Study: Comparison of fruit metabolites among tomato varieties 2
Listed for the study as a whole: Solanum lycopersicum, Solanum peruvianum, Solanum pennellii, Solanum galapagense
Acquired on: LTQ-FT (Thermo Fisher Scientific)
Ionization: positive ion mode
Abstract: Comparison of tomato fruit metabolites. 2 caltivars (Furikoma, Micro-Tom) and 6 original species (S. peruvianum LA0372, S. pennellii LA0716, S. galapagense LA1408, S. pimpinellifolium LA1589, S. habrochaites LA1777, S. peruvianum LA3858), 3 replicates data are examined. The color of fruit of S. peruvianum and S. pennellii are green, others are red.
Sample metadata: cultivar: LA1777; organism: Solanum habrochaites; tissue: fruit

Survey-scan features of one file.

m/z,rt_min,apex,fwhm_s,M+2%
379.038,31.03,8.2e4,22,-
552.329,31.03,4.4e4,9,-
1123.640,31.03,9.4e3,31,-
308.001,31.05,1.6e4,22,-
143.118,31.05,1.1e4,18,-
377.045,31.05,1.0e4,23,-
236.184,31.08,7.3e4,13,-
1101.629,31.11,7.7e3,6,-
239.212,31.13,1.5e4,17,-
502.429,31.13,1.2e4,8,-
609.241,31.13,7.1e3,53,-
274.180,31.16,1.4e4,6,-
1118.687,31.18,1.1e4,35,-
545.944,31.21,1.1e4,27,-
810.397,31.24,4.2e4,163,-
810.372,31.24,1.3e4,17,-
143.118,31.27,1.1e4,28,-
142.097,31.30,5.3e4,13,-
266.233,31.30,3.6e4,103,-
198.185,31.30,1.5e4,48,-
546.278,31.33,1.0e4,11,-
224.186,31.36,1.4e4,11,-
382.029,31.40,1.6e4,41,-
1119.686,31.40,7.8e3,13,-
1123.713,31.40,7.2e3,16,-
379.038,31.43,7.7e4,12,29
552.330,31.43,3.8e4,9,-
142.098,31.45,5.3e4,5,-
308.001,31.45,1.8e4,102,-
607.265,31.45,1.5e4,249,-
784.575,31.48,9.7e3,39,-
609.311,31.48,9.0e3,39,-
541.273,31.51,1.1e4,27,-
236.184,31.56,7.4e4,32,-
811.920,31.56,3.5e4,953,-
470.357,31.56,1.6e4,41,-
379.038,31.62,8.1e4,47,-
198.185,31.62,1.2e4,16,-
233.154,31.65,1.3e4,9,-
541.281,31.68,3.7e4,89,-
224.186,31.71,1.4e4,15,-
545.944,31.71,1.1e4,25,-
294.264,31.71,7.1e3,17,-
715.555,31.81,1.5e4,125,-
625.275,31.81,1.0e4,14,-
1123.643,31.84,9.5e3,22,-
612.208,31.84,7.8e3,17,-
382.029,31.91,1.8e4,19,-
236.184,31.94,7.0e4,23,-
143.118,31.94,1.1e4,36,-
610.212,31.94,9.4e3,42,-
233.154,32.00,3.4e4,15,-
274.180,32.03,6.6e4,7,-
239.212,32.06,1.6e4,80,-
610.303,32.06,9.2e3,15,-
1124.641,32.06,6.6e3,17,-
249.206,32.12,2.8e4,13,-
381.036,32.12,2.8e4,37,-
378.039,32.18,4.1e4,10,-
610.273,32.18,3.9e4,790,-
308.201,32.18,2.2e4,10,-
540.956,32.18,9.1e3,11,-
379.039,32.22,8.2e4,19,-
142.098,32.22,4.5e4,23,-
345.227,32.25,1.5e4,8,-
1102.665,32.25,9.0e3,49,-
236.177,32.25,7.9e3,19,-
810.377,32.28,1.6e4,28,-
324.207,32.28,7.0e3,13,-
236.184,32.31,6.7e4,8,-
493.207,32.31,1.4e4,26,-
714.551,32.34,3.3e4,297,-
540.621,32.34,7.8e3,51,-
1119.688,32.38,7.2e3,30,-
810.398,32.41,4.9e4,49,-
1101.661,32.41,1.0e4,72,-
714.535,32.41,6.7e3,28,-
379.038,32.44,7.8e4,23,-
249.206,32.47,2.9e4,38,-
493.207,32.47,1.8e4,21,-
541.616,32.50,1.2e4,17,-
271.188,32.50,7.4e3,53,-
612.208,32.53,7.1e3,29,-
233.154,32.53,6.8e3,15,-
381.036,32.57,2.8e4,11,-
309.998,32.57,2.0e4,115,-
782.552,32.57,1.5e4,49,-
1120.730,32.57,1.1e4,50,-
382.029,32.60,2.0e4,10,-
810.950,32.60,8.0e3,21,-
469.354,32.63,4.8e4,164,-
1118.688,32.63,1.1e4,15,-
1141.658,32.66,9.9e3,21,-
207.159,32.66,7.8e3,34,-
379.045,32.66,7.6e3,21,-
143.118,32.76,1.2e4,51,-
783.555,32.79,8.4e3,32,-
730.537,32.79,8.0e3,13,-
609.310,32.79,6.8e3,19,-
142.098,32.82,4.9e4,33,-
